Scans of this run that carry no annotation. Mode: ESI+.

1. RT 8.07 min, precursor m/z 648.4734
(99.0763, 42) | (108.0844, 21) | (115.0722, 49) | (117.0926, 44) | (123.1200, 18) | (157.1218, 31) | (175.1295, 51) | (193.0829, 18) | (233.1837, 20) | (309.2262, 30) | (339.2639, 17) | (346.1600, 18) | (367.2662, 22) | (425.3048, 30) | (479.2822, 28) | (568.4158, 32) | (591.4100, 24) | (646.4191, 100)

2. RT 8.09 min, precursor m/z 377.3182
(107.0830, 10) | (109.0995, 6) | (121.0990, 4) | (129.0686, 5) | (135.1160, 5) | (141.0665, 3) | (145.0885, 3) | (149.1316, 8) | (150.1329, 4) | (156.0918, 3) | (157.0997, 100) | (158.1015, 13) | (159.1146, 34) | (160.1176, 4) | (171.1140, 12) | (197.1251, 5) | (251.1646, 4) | (377.3136, 26)

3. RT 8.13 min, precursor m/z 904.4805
(104.1062, 12) | (204.1957, 8) | (269.1921, 6) | (304.0035, 16) | (305.9768, 100) | (306.9824, 22) | (307.9978, 9) | (314.1051, 6) | (465.2393, 8) | (484.2491, 7) | (496.1061, 6) | (551.2682, 7) | (621.5413, 6) | (819.5349, 6) | (842.6276, 6) | (886.4905, 9) | (901.7510, 6) | (904.4776, 32)

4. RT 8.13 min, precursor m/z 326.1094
(110.0681, 10) | (111.0975, 10) | (166.9468, 11) | (166.9894, 13) | (167.9673, 9) | (167.9851, 10) | (195.8757, 15) | (199.9315, 17) | (199.9628, 100) | (200.9689, 15) | (213.0144, 12) | (226.1491, 13) | (242.2459, 15) | (243.2501, 7) | (243.9154, 9) | (282.1749, 8) | (324.3293, 15) | (324.3553, 10)

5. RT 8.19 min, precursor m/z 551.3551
(139.0736, 37) | (167.0700, 38) | (185.0801, 56) | (186.0846, 9) | (203.0948, 9) | (238.0764, 10) | (267.0906, 13) | (305.1801, 11) | (306.1782, 8) | (325.0895, 10) | (379.2100, 27) | (380.2131, 10) | (437.2246, 10) | (439.2354, 24) | (491.3304, 29) | (492.3405, 15) | (549.3428, 19) | (551.3551, 100)

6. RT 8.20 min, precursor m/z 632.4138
(202.1357, 8) | (211.0988, 21) | (216.0955, 10) | (244.1336, 14) | (262.1509, 9) | (293.1670, 23) | (306.1347, 8) | (308.1550, 18) | (345.2245, 10) | (348.1351, 10) | (455.3602, 9) | (460.2673, 11) | (516.3336, 17) | (518.2720, 10) | (520.2830, 8) | (572.3909, 38) | (573.4155, 12) | (632.4083, 100)

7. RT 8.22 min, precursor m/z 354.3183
(99.0606, 71) | (101.0416, 93) | (105.0338, 49) | (113.0773, 85) | (115.1162, 82) | (117.0690, 98) | (126.0969, 57) | (131.0862, 100) | (135.0799, 67) | (135.1141, 47) | (147.0856, 43) | (157.1057, 44) | (208.1992, 66) | (228.0489, 96) | (259.2101, 57) | (268.0826, 51) | (269.0912, 51) | (313.3274, 67)

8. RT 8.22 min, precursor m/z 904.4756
(104.1061, 9) | (142.0769, 4) | (146.9929, 5) | (246.0898, 4) | (283.9951, 4) | (303.9824, 8) | (305.9776, 100) | (306.9808, 20) | (464.3101, 7) | (465.3207, 8) | (559.2587, 4) | (575.5018, 4) | (576.5054, 4) | (621.4792, 5) | (738.4964, 5) | (761.4918, 4) | (902.5021, 4) | (904.4784, 37)

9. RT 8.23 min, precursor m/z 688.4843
(117.0924, 24) | (157.1250, 21) | (175.1304, 19) | (184.0680, 20) | (233.1747, 26) | (331.2080, 42) | (371.2266, 15) | (389.2458, 26) | (390.2648, 15) | (447.2914, 100) | (448.2927, 29) | (505.3288, 24) | (545.3489, 17) | (561.3557, 19) | (563.3762, 46) | (621.4099, 25) | (622.4190, 28) | (679.4594, 30)

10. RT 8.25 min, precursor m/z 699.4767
(115.0749, 4) | (117.0845, 3) | (175.1352, 5) | (184.0728, 9) | (186.1243, 3) | (263.2344, 5) | (331.1997, 3) | (389.2576, 3) | (402.0638, 3) | (442.3340, 3) | (447.2846, 3) | (505.3292, 7) | (505.3653, 3) | (506.3340, 3) | (563.3681, 5) | (598.4991, 4) | (599.5090, 5) | (699.4755, 100)

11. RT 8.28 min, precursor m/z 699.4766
(117.0890, 3) | (149.0221, 2) | (175.1299, 2) | (184.0759, 5) | (216.1603, 2) | (229.1431, 2) | (331.2103, 3) | (389.2474, 5) | (447.2904, 4) | (463.3413, 2) | (503.3324, 3) | (505.3372, 4) | (506.3383, 3) | (563.3756, 4) | (599.4923, 9) | (600.5154, 2) | (681.4855, 2) | (699.4758, 100)

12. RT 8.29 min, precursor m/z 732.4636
(184.0707, 15) | (260.1739, 8) | (277.2205, 7) | (279.1635, 5) | (288.1658, 4) | (306.1707, 15) | (306.2310, 4) | (360.1595, 5) | (395.3140, 6) | (479.3220, 5) | (501.3039, 4) | (560.3136, 13) | (575.5129, 6) | (612.4227, 5) | (620.3543, 6) | (672.4499, 25) | (673.4451, 13) | (732.4643, 100)

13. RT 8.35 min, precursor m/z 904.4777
(95.0848, 3) | (123.1171, 3) | (206.9216, 3) | (283.9944, 3) | (303.9854, 8) | (305.9796, 100) | (306.9846, 12) | (307.9769, 8) | (358.2026, 3) | (376.2134, 4) | (478.2392, 4) | (575.5018, 4) | (599.4990, 4) | (620.4553, 3) | (738.5005, 3) | (758.4736, 4) | (761.4921, 4) | (904.4748, 20)

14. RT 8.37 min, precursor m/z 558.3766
(162.1312, 14) | (177.0831, 15) | (190.1218, 33) | (194.0598, 15) | (197.0789, 26) | (208.1347, 39) | (236.1248, 70) | (253.1281, 16) | (254.1395, 40) | (305.1729, 28) | (334.1267, 33) | (388.2460, 36) | (446.2509, 50) | (448.2659, 29) | (449.2682, 18) | (500.3733, 100) | (501.3770, 30) | (558.3745, 54)

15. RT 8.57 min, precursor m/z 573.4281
(129.0667, 14) | (140.0632, 13) | (149.0579, 18) | (149.1293, 14) | (177.0916, 34) | (187.1515, 20) | (193.0959, 16) | (197.1167, 19) | (215.1795, 14) | (248.1033, 21) | (331.2379, 17) | (332.1831, 17) | (359.2401, 15) | (377.1810, 14) | (461.2931, 25) | (475.3157, 18) | (490.0177, 15) | (573.4219, 100)

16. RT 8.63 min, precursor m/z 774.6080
(123.1140, 7) | (147.1154, 6) | (184.0720, 100) | (185.0786, 7) | (259.2346, 10) | (276.2686, 15) | (277.2632, 8) | (278.2535, 8) | (282.2745, 11) | (294.2809, 14) | (295.2804, 11) | (300.2913, 20) | (558.5230, 10) | (575.4921, 13) | (576.5346, 13) | (577.5347, 7) | (589.5060, 6) | (594.5386, 14)

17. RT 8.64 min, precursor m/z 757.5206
(109.1015, 3) | (117.0914, 3) | (123.1124, 2) | (153.1332, 2) | (161.1308, 2) | (184.0724, 82) | (185.0752, 3) | (239.2400, 3) | (263.2349, 3) | (337.2729, 2) | (350.2724, 4) | (393.2395, 4) | (447.3006, 3) | (575.4470, 2) | (575.5046, 100) | (576.5096, 32) | (648.2289, 2) | (757.5194, 34)

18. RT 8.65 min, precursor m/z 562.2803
(147.1170, 2) | (189.1264, 8) | (191.1448, 4) | (231.1721, 3) | (233.1521, 8) | (247.2046, 100) | (248.2068, 21) | (251.0452, 2) | (300.0592, 1) | (316.0810, 3) | (339.2297, 3) | (356.1119, 11) | (357.1206, 2) | (358.1137, 1) | (395.2928, 4) | (506.2223, 6) | (507.2211, 2) | (562.2807, 23)

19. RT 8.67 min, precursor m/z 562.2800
(161.1348, 2) | (189.1274, 6) | (191.1401, 2) | (231.1708, 5) | (232.1801, 1) | (233.1521, 6) | (247.1618, 2) | (247.2045, 100) | (248.2069, 18) | (251.0364, 2) | (283.1706, 2) | (316.0883, 2) | (356.1129, 14) | (357.1152, 2) | (377.1864, 2) | (395.2962, 6) | (506.2105, 2) | (562.2812, 13)

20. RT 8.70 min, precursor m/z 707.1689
(184.0711, 15) | (224.0637, 8) | (266.9894, 7) | (274.2050, 5) | (281.0490, 9) | (299.0630, 11) | (301.0656, 13) | (339.3335, 5) | (342.0178, 6) | (343.0121, 7) | (355.0753, 10) | (356.0690, 12) | (357.0641, 13) | (359.0265, 5) | (419.3629, 5) | (430.1062, 6) | (705.5485, 5) | (707.1621, 100)

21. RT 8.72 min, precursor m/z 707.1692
(184.0690, 40) | (185.0812, 11) | (227.0513, 12) | (275.2113, 17) | (327.0731, 33) | (342.9997, 11) | (355.0749, 26) | (356.0609, 11) | (357.0638, 27) | (361.0273, 10) | (372.1013, 13) | (453.2120, 19) | (544.3479, 13) | (563.4866, 21) | (567.8524, 11) | (579.3719, 18) | (705.4962, 38) | (707.1636, 100)

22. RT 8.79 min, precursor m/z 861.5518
(163.1122, 15) | (283.0158, 9) | (415.1751, 85) | (416.1793, 40) | (471.2378, 100) | (472.2317, 15) | (473.2400, 10) | (527.3006, 98) | (528.3047, 28) | (563.2328, 25) | (564.2320, 12) | (581.2429, 10) | (619.2820, 24) | (675.3719, 11) | (693.3594, 9) | (731.4060, 19) | (732.4261, 10) | (861.5542, 13)

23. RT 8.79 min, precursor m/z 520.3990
(148.1087, 3) | (149.0938, 11) | (163.1097, 3) | (181.1201, 6) | (190.1214, 13) | (191.1085, 22) | (192.1092, 5) | (209.1159, 8) | (232.1346, 14) | (237.1147, 3) | (250.1448, 100) | (251.1458, 14) | (260.1308, 3) | (278.1395, 16) | (296.1496, 14) | (408.2749, 7) | (409.2697, 3) | (520.3962, 26)

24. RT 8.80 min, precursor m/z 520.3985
(149.0940, 14) | (163.1119, 7) | (190.1252, 6) | (191.1072, 28) | (204.1344, 6) | (208.1278, 4) | (209.1134, 14) | (219.1010, 6) | (232.1315, 14) | (250.1432, 100) | (251.1444, 24) | (260.1286, 3) | (278.1364, 21) | (296.1487, 21) | (297.1539, 4) | (362.2691, 4) | (408.2796, 11) | (520.3995, 10)

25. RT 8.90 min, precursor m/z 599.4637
(183.1037, 6) | (192.1396, 11) | (208.1296, 6) | (236.1315, 13) | (244.1344, 6) | (264.1214, 12) | (265.1288, 5) | (279.2390, 6) | (280.2359, 6) | (281.2877, 5) | (312.2756, 5) | (319.2223, 14) | (339.2182, 6) | (488.2976, 14) | (489.3181, 5) | (490.3211, 8) | (526.1510, 5) | (599.4614, 100)

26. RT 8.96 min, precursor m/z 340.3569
(95.0826, 5) | (100.0741, 5) | (102.0895, 19) | (105.0723, 8) | (107.0827, 7) | (142.1154, 3) | (184.0730, 8) | (186.1836, 6) | (214.1335, 4) | (238.2569, 5) | (242.2513, 8) | (256.2603, 19) | (338.3414, 10) | (340.3557, 100)

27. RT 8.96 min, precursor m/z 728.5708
(95.0869, 21) | (97.0539, 12) | (103.0724, 13) | (153.1289, 17) | (161.1320, 14) | (197.0774, 22) | (234.2197, 16) | (272.2600, 18) | (276.2673, 100) | (277.2747, 31) | (292.2621, 21) | (397.3871, 12) | (531.4878, 15) | (548.5077, 15) | (575.4997, 17) | (585.4781, 35) | (586.4806, 21) | (589.5136, 43)

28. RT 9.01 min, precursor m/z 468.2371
(147.0809, 10) | (149.1039, 11) | (167.9940, 10) | (168.9818, 10) | (189.0976, 10) | (189.1264, 25) | (191.1432, 19) | (192.1291, 13) | (222.1050, 11) | (238.2606, 13) | (245.1853, 70) | (246.2043, 11) | (350.1412, 14) | (356.1143, 100) | (357.1158, 29) | (358.1176, 24) | (359.1054, 13) | (468.2359, 20)

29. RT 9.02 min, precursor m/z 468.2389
(131.0923, 12) | (135.0753, 13) | (167.9924, 10) | (175.1243, 11) | (189.1235, 13) | (190.1354, 12) | (191.1415, 24) | (231.1692, 10) | (232.1698, 15) | (245.1863, 37) | (260.0089, 12) | (299.0515, 14) | (300.0530, 20) | (338.1914, 12) | (356.1123, 100) | (357.1134, 41) | (412.1646, 17) | (468.2320, 26)

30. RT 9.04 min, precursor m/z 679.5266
(134.0797, 17) | (136.0658, 14) | (157.1239, 15) | (170.0742, 17) | (234.1038, 17) | (279.1349, 64) | (353.2025, 25) | (391.2589, 100) | (393.2062, 13) | (409.3409, 13) | (437.3339, 38) | (466.3350, 25) | (521.3917, 44) | (522.4005, 26) | (544.1724, 13) | (568.3600, 15) | (595.4642, 38) | (677.3945, 16)

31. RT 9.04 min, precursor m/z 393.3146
(120.0833, 8) | (134.0947, 24) | (149.0222, 22) | (191.0873, 7) | (198.1387, 13) | (199.9618, 9) | (211.1301, 8) | (211.1479, 8) | (215.1315, 9) | (223.1366, 9) | (224.1525, 15) | (253.1625, 10) | (254.1613, 9) | (268.1821, 100) | (269.1846, 27) | (322.2500, 14) | (323.2201, 8) | (393.3105, 42)

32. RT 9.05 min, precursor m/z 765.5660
(164.0112, 6) | (184.0764, 4) | (186.0862, 5) | (205.1553, 3) | (230.1974, 4) | (277.1551, 4) | (293.2139, 4) | (310.2112, 3) | (453.2169, 6) | (575.5038, 3) | (576.5000, 10) | (577.5001, 4) | (578.5056, 5) | (579.3603, 6) | (705.5413, 7) | (706.5478, 3) | (763.5063, 3) | (765.5696, 100)

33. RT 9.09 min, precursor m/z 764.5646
(109.0954, 5) | (184.0733, 19) | (185.0696, 4) | (245.2231, 3) | (255.1484, 4) | (265.2459, 3) | (277.1580, 5) | (392.1732, 4) | (520.3343, 4) | (575.5067, 14) | (576.5074, 14) | (577.5117, 11) | (594.4287, 4) | (675.4283, 4) | (705.5185, 4) | (706.5341, 3) | (761.5053, 4) | (764.5634, 100)

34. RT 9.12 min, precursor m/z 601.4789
(253.2662, 7) | (257.2174, 10) | (296.2310, 7) | (302.2202, 6) | (302.2361, 6) | (317.1576, 6) | (320.2596, 6) | (376.2500, 15) | (433.1774, 8) | (488.3674, 7) | (489.3819, 9) | (516.9183, 7) | (545.0726, 6) | (558.0273, 10) | (558.4609, 8) | (599.4648, 18) | (599.5263, 9) | (601.4819, 100)

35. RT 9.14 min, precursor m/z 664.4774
(123.1136, 10) | (155.0437, 11) | (161.1298, 15) | (193.1257, 10) | (257.2243, 29) | (278.1461, 16) | (303.2317, 34) | (324.1465, 15) | (380.2138, 16) | (440.2288, 23) | (492.3323, 16) | (550.3458, 12) | (552.3539, 58) | (553.3447, 17) | (553.3871, 10) | (625.4186, 11) | (662.4977, 22) | (664.4785, 100)

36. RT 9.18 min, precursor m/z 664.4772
(133.0978, 24) | (149.1281, 29) | (193.1233, 56) | (214.1282, 22) | (234.1474, 25) | (257.2257, 35) | (278.1396, 37) | (280.1623, 22) | (290.2089, 39) | (303.2275, 43) | (306.1334, 23) | (344.1820, 44) | (441.2280, 24) | (552.3523, 100) | (553.3438, 41) | (554.3636, 27) | (662.5027, 34) | (664.4755, 98)

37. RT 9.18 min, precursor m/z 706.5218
(209.1179, 18) | (216.1505, 19) | (240.1655, 24) | (269.0972, 15) | (279.1761, 14) | (290.1469, 16) | (324.1472, 39) | (334.1212, 19) | (352.1424, 27) | (352.2660, 17) | (390.2884, 15) | (482.2833, 23) | (562.4985, 15) | (579.3520, 15) | (594.3984, 71) | (702.5428, 16) | (703.5099, 21) | (706.5261, 100)

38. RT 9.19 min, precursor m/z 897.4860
(107.0478, 41) | (151.9534, 13) | (163.1098, 14) | (164.1172, 12) | (261.1066, 15) | (415.1654, 32) | (416.2025, 20) | (563.2268, 100) | (564.2264, 35) | (619.2812, 50) | (620.2885, 23) | (621.3006, 15) | (675.3586, 34) | (676.3488, 36) | (731.4004, 15) | (815.0472, 13) | (815.5394, 12) | (823.4091, 13)

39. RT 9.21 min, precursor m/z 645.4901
(110.0710, 6) | (119.0853, 5) | (151.1737, 4) | (177.0886, 100) | (178.0871, 6) | (190.1222, 8) | (193.1195, 37) | (251.1424, 5) | (265.1823, 16) | (286.1443, 15) | (303.2421, 6) | (309.2047, 5) | (337.2367, 29) | (338.2387, 8) | (378.2279, 15) | (469.3502, 15) | (515.4098, 4) | (643.5221, 6)

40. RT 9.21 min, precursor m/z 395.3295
(116.0504, 15) | (149.1306, 29) | (156.0894, 13) | (165.9738, 29) | (168.0922, 13) | (197.1284, 13) | (199.9645, 14) | (203.1759, 12) | (209.1035, 20) | (214.1326, 18) | (228.2278, 12) | (252.1843, 18) | (268.2058, 16) | (269.3033, 15) | (312.3160, 15) | (337.2894, 15) | (393.2103, 14) | (395.3353, 100)

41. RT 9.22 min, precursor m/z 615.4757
(151.0761, 9) | (169.0509, 18) | (177.0907, 100) | (178.0900, 6) | (179.0722, 16) | (193.1240, 40) | (195.0706, 13) | (197.0637, 5) | (221.0495, 5) | (223.0618, 26) | (237.1482, 5) | (241.0707, 21) | (242.0708, 11) | (309.2021, 14) | (337.2426, 10) | (353.2771, 4) | (469.3625, 11) | (497.3882, 10)

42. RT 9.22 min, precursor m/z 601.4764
(95.0884, 12) | (109.0932, 10) | (187.1653, 10) | (191.1500, 8) | (201.1583, 8) | (212.1534, 11) | (302.1046, 12) | (319.2287, 27) | (320.2471, 7) | (321.2377, 12) | (343.1963, 15) | (411.3124, 11) | (411.3604, 62) | (412.3734, 12) | (418.2990, 9) | (492.1341, 8) | (599.3287, 10) | (601.4803, 100)

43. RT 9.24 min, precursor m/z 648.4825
(177.0870, 32) | (178.0882, 25) | (190.1239, 54) | (226.1261, 72) | (245.1141, 29) | (246.1152, 29) | (286.1427, 76) | (304.1556, 58) | (309.2023, 27) | (322.1614, 29) | (332.1525, 28) | (332.2291, 28) | (378.2315, 100) | (379.2249, 55) | (406.2163, 68) | (407.2284, 34) | (424.2337, 29) | (648.4864, 47)

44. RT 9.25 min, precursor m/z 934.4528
(260.9259, 26) | (285.9217, 29) | (297.9399, 20) | (299.9333, 100) | (300.9333, 52) | (315.9258, 20) | (325.9492, 19) | (493.1475, 25) | (505.1496, 24) | (521.1364, 22) | (552.2733, 56) | (564.1649, 22) | (599.4908, 49) | (600.5064, 19) | (606.1929, 26) | (636.2033, 67) | (637.2062, 29) | (768.3692, 17)

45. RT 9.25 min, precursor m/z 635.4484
(167.9877, 9) | (185.8948, 11) | (207.1390, 12) | (218.0395, 8) | (242.0629, 10) | (258.2248, 8) | (303.2235, 15) | (337.2731, 8) | (341.2227, 8) | (447.2454, 11) | (521.3138, 22) | (523.3251, 36) | (558.4927, 8) | (577.3818, 11) | (579.3860, 12) | (633.4319, 76) | (633.5032, 16) | (635.4526, 100)

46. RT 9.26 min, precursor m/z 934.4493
(283.9406, 35) | (299.9350, 100) | (300.9391, 21) | (325.9510, 39) | (357.9429, 20) | (507.1542, 26) | (552.2665, 58) | (553.2667, 18) | (599.5062, 69) | (600.5060, 37) | (621.4807, 26) | (636.2026, 72) | (637.2047, 52) | (638.1946, 27) | (783.3768, 29) | (785.3882, 25) | (866.3947, 21) | (885.4124, 19)

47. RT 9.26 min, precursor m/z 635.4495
(137.1313, 11) | (193.1218, 18) | (241.1934, 10) | (257.2255, 12) | (303.2357, 19) | (304.2434, 10) | (335.0969, 9) | (386.3326, 10) | (409.1830, 12) | (409.4541, 10) | (423.2913, 12) | (465.2744, 9) | (521.3052, 45) | (522.3247, 14) | (523.3189, 25) | (633.4280, 100) | (633.4783, 22) | (635.4467, 76)

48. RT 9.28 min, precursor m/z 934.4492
(299.9330, 100) | (300.9330, 19) | (301.9033, 14) | (302.9554, 17) | (325.9521, 14) | (439.2194, 21) | (450.1210, 13) | (492.1505, 13) | (505.1388, 16) | (523.1609, 12) | (524.1761, 13) | (552.2678, 74) | (599.4990, 57) | (600.5010, 29) | (636.2000, 56) | (767.3719, 18) | (866.4015, 12) | (916.4659, 17)

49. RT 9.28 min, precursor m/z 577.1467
(96.0896, 6) | (165.9755, 8) | (167.9940, 9) | (173.1288, 8) | (187.1108, 81) | (188.1168, 12) | (189.1233, 8) | (206.0072, 7) | (243.1714, 40) | (251.0462, 7) | (274.1389, 7) | (298.0297, 9) | (354.0943, 16) | (410.1620, 100) | (411.1693, 34) | (412.1528, 18) | (575.4435, 10) | (577.1442, 25)

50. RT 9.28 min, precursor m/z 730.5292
(107.0837, 7) | (184.0693, 11) | (191.1784, 7) | (195.1077, 7) | (210.0715, 8) | (221.0821, 12) | (327.2911, 11) | (341.2231, 9) | (391.2506, 8) | (565.4988, 8) | (575.5231, 7) | (589.5118, 18) | (590.5226, 13) | (590.5602, 8) | (618.3969, 7) | (728.4497, 9) | (728.5056, 19) | (730.5190, 100)

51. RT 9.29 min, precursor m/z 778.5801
(184.0717, 8) | (185.0767, 1) | (209.0433, 1) | (255.2069, 1) | (298.0938, 1) | (301.0310, 1) | (305.1541, 1) | (323.1593, 1) | (465.3198, 1) | (496.3252, 1) | (576.5402, 1) | (597.4893, 1) | (608.2621, 1) | (720.5663, 1) | (764.8538, 1) | (775.5321, 1) | (776.5334, 1) | (778.5804, 100)

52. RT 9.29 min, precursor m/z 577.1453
(144.0902, 21) | (165.9751, 22) | (167.9969, 17) | (173.1275, 15) | (187.0336, 15) | (187.1123, 75) | (201.1615, 33) | (215.1800, 23) | (219.1093, 13) | (243.1744, 26) | (276.2639, 13) | (354.1004, 22) | (381.1967, 13) | (382.1633, 23) | (410.1543, 100) | (411.1522, 25) | (463.2046, 14) | (577.1392, 14)

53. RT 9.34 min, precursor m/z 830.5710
(120.9658, 9) | (137.1340, 9) | (236.0305, 90) | (242.1861, 10) | (278.1154, 9) | (288.1545, 9) | (306.1696, 22) | (334.1747, 12) | (350.1581, 11) | (391.2060, 9) | (575.5054, 22) | (621.4757, 10) | (658.4073, 10) | (719.4625, 11) | (770.5535, 27) | (771.5703, 10) | (828.5665, 21) | (830.5740, 100)

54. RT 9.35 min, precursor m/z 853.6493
(157.1203, 17) | (217.1030, 21) | (234.1685, 17) | (255.0306, 20) | (262.1764, 19) | (283.0047, 20) | (291.2008, 17) | (306.1703, 26) | (334.1654, 100) | (352.1687, 30) | (380.2130, 20) | (389.2358, 18) | (394.1836, 20) | (445.2555, 17) | (519.3444, 18) | (599.4873, 26) | (603.5167, 23) | (853.6474, 37)

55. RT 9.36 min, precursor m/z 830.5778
(125.0837, 4) | (184.0779, 4) | (236.0273, 51) | (316.2282, 4) | (334.1661, 17) | (352.1752, 7) | (575.4973, 5) | (599.5045, 5) | (621.4867, 4) | (658.3527, 4) | (718.4495, 4) | (755.4909, 6) | (756.4979, 6) | (770.5499, 8) | (771.5814, 9) | (818.8918, 4) | (828.5535, 9) | (830.5734, 100)

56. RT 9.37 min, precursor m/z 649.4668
(176.1019, 5) | (208.1231, 4) | (213.0748, 9) | (222.1508, 3) | (229.0662, 6) | (245.0806, 3) | (304.1552, 7) | (323.1723, 4) | (365.3727, 5) | (425.2184, 6) | (480.3583, 4) | (535.3393, 5) | (537.3340, 12) | (538.3378, 9) | (647.2104, 4) | (647.3845, 5) | (647.4364, 26) | (649.4625, 100)

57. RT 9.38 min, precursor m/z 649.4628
(139.0516, 5) | (207.1351, 9) | (213.0750, 16) | (220.1332, 6) | (242.0576, 5) | (266.1478, 6) | (294.1321, 20) | (333.2357, 6) | (407.2034, 8) | (425.2196, 12) | (478.3226, 6) | (535.2927, 6) | (536.3198, 6) | (537.3429, 25) | (538.3440, 5) | (589.4519, 10) | (647.4535, 36) | (649.4630, 100)

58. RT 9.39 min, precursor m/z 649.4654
(167.0702, 7) | (195.0686, 10) | (213.0739, 18) | (231.0934, 5) | (286.1417, 5) | (294.1273, 9) | (365.1576, 5) | (423.1862, 5) | (425.1971, 5) | (477.3145, 13) | (535.3268, 16) | (536.3193, 5) | (537.3361, 11) | (538.3412, 7) | (589.4374, 19) | (590.4236, 8) | (647.4516, 34) | (649.4662, 100)

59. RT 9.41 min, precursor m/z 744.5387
(184.0740, 15) | (209.2065, 8) | (252.2656, 6) | (264.2591, 7) | (269.0948, 6) | (290.1399, 11) | (305.1708, 15) | (308.1465, 24) | (343.2077, 6) | (460.2761, 7) | (572.3738, 7) | (573.4058, 7) | (630.4056, 9) | (632.4161, 20) | (684.5160, 11) | (685.5265, 11) | (742.5221, 15) | (744.5344, 100)

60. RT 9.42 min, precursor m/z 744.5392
(183.1852, 4) | (234.1492, 6) | (251.0911, 4) | (264.2650, 13) | (280.1522, 4) | (308.1492, 17) | (343.1874, 4) | (460.2661, 9) | (461.2780, 4) | (546.5211, 5) | (572.3933, 7) | (573.3843, 6) | (632.4385, 7) | (633.4295, 4) | (684.5164, 14) | (685.5165, 8) | (742.5189, 17) | (744.5383, 100)

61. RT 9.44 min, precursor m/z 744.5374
(184.0689, 3) | (244.1302, 4) | (252.2652, 4) | (264.2689, 10) | (290.1380, 6) | (308.1492, 7) | (309.1598, 4) | (460.2792, 4) | (546.5235, 5) | (572.3930, 10) | (573.4047, 5) | (600.5110, 4) | (605.5374, 4) | (632.4210, 7) | (684.5183, 18) | (685.5098, 4) | (742.5231, 10) | (744.5426, 100)

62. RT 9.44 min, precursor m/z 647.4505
(165.0563, 11) | (183.0714, 6) | (211.0559, 26) | (212.0629, 7) | (230.0720, 7) | (303.1509, 8) | (363.1772, 9) | (392.2928, 6) | (474.2865, 10) | (475.3020, 30) | (476.3029, 12) | (477.3121, 7) | (535.3327, 15) | (587.4247, 8) | (588.4331, 13) | (589.4378, 12) | (645.4949, 10) | (647.4468, 100)

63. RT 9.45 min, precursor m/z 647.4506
(135.1197, 7) | (165.0604, 6) | (191.0690, 6) | (207.1416, 9) | (211.0580, 28) | (254.1468, 6) | (303.1496, 7) | (363.1740, 21) | (474.3037, 8) | (475.3060, 27) | (477.3169, 10) | (535.3202, 20) | (536.3271, 11) | (537.3450, 7) | (587.4399, 10) | (588.4338, 9) | (589.4324, 15) | (647.4532, 100)

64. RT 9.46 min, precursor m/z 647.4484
(193.0500, 12) | (211.0586, 23) | (212.0629, 10) | (213.0763, 17) | (257.2223, 10) | (262.1069, 9) | (325.1948, 13) | (363.1776, 12) | (423.1990, 22) | (475.3063, 27) | (476.2928, 10) | (476.3139, 10) | (516.2924, 12) | (535.3300, 27) | (536.3291, 10) | (537.3402, 13) | (587.4276, 33) | (647.4557, 100)

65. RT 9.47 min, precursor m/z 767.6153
(96.0905, 16) | (184.0710, 52) | (201.1583, 14) | (241.0074, 12) | (263.2350, 14) | (272.1147, 17) | (304.2307, 13) | (306.1300, 19) | (308.1453, 100) | (309.1499, 28) | (311.2556, 16) | (312.3870, 12) | (349.2061, 15) | (365.2828, 15) | (393.3157, 13) | (700.5406, 15) | (765.4838, 17) | (767.6092, 38)

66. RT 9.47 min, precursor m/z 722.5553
(147.0990, 11) | (216.1366, 20) | (218.1478, 20) | (234.1432, 20) | (242.1035, 10) | (244.1309, 32) | (251.0861, 14) | (263.1391, 10) | (276.2606, 12) | (280.1504, 16) | (290.1365, 27) | (306.1326, 11) | (308.1487, 100) | (309.1465, 18) | (579.3615, 11) | (599.4999, 13) | (719.5165, 11) | (720.5172, 14)

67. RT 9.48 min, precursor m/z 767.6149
(158.0836, 15) | (192.9079, 16) | (195.1333, 15) | (216.1295, 15) | (251.0885, 30) | (262.1370, 19) | (265.1110, 15) | (288.1242, 15) | (289.2969, 20) | (290.1367, 40) | (308.1476, 100) | (325.1375, 18) | (343.2371, 22) | (349.2390, 17) | (599.4943, 25) | (602.5217, 15) | (603.4971, 16) | (628.5498, 15)

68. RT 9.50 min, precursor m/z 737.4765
(111.0762, 5) | (139.1155, 6) | (164.0061, 6) | (175.1487, 6) | (206.1923, 7) | (207.1778, 6) | (262.0732, 6) | (263.2321, 19) | (306.2758, 12) | (308.1470, 18) | (558.5158, 14) | (575.4242, 19) | (595.4590, 5) | (599.4484, 10) | (599.5029, 84) | (600.5053, 23) | (735.4639, 7) | (737.4744, 100)

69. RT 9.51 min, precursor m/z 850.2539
(217.1024, 15) | (223.0616, 20) | (281.0487, 19) | (285.0047, 20) | (297.0822, 12) | (299.0562, 19) | (301.0576, 12) | (341.0205, 9) | (355.0671, 100) | (356.0692, 21) | (357.0686, 20) | (359.0285, 34) | (360.0239, 9) | (371.0999, 20) | (429.0809, 25) | (431.0843, 16) | (445.1140, 8) | (576.5105, 11)

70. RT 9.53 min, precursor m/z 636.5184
(121.0628, 12) | (150.0906, 12) | (156.1130, 7) | (163.1152, 11) | (165.1270, 7) | (168.1014, 7) | (173.1387, 7) | (176.0981, 8) | (190.1174, 24) | (192.1361, 23) | (193.0877, 10) | (193.1503, 7) | (220.0963, 38) | (236.1218, 8) | (262.1076, 44) | (263.1066, 21) | (264.1232, 100) | (280.1163, 14)

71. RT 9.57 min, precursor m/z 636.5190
(163.1126, 14) | (164.1133, 14) | (166.1255, 8) | (181.0502, 7) | (190.1209, 31) | (191.1084, 8) | (192.1370, 40) | (208.1318, 7) | (218.1154, 20) | (220.0974, 9) | (236.1282, 34) | (246.1062, 10) | (264.1223, 100) | (265.1287, 13) | (283.1492, 7) | (327.0782, 21) | (453.2043, 9) | (579.3509, 18)

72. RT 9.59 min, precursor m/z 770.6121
(133.0983, 18) | (184.0721, 65) | (262.2476, 51) | (263.2563, 20) | (265.2560, 16) | (273.2529, 30) | (276.2711, 44) | (290.2794, 100) | (291.2878, 44) | (292.2882, 17) | (300.2816, 24) | (477.3215, 21) | (554.4123, 32) | (561.4865, 87) | (572.5403, 49) | (574.5534, 22) | (590.5331, 18) | (666.5273, 20)

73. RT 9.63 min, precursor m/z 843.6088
(109.1010, 13) | (173.0982, 9) | (197.0181, 14) | (263.2389, 13) | (270.1125, 11) | (273.9292, 11) | (335.1660, 9) | (337.2666, 17) | (439.2192, 9) | (468.1651, 10) | (534.9620, 10) | (575.5024, 9) | (649.4650, 14) | (707.6467, 12) | (732.4839, 11) | (783.5775, 13) | (783.7351, 10) | (843.6058, 100)

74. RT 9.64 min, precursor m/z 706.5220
(101.0691, 12) | (129.0737, 11) | (177.0859, 68) | (219.1078, 16) | (237.1901, 11) | (240.1688, 12) | (265.1735, 42) | (337.2397, 18) | (338.2423, 13) | (387.1940, 11) | (411.1808, 11) | (436.2660, 15) | (438.2946, 19) | (548.4039, 30) | (549.4041, 13) | (550.4102, 26) | (594.4003, 13) | (706.5248, 100)

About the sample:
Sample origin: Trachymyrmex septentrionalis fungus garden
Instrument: maXis
Sample: material: fungus garden; latitude and longitude as deposited: 33.08 N, 81.77 W; method: reverse phase C18, ESI positive, maXis Q-TOF; extract: dichloromethane-methanol 2:1
Dataset: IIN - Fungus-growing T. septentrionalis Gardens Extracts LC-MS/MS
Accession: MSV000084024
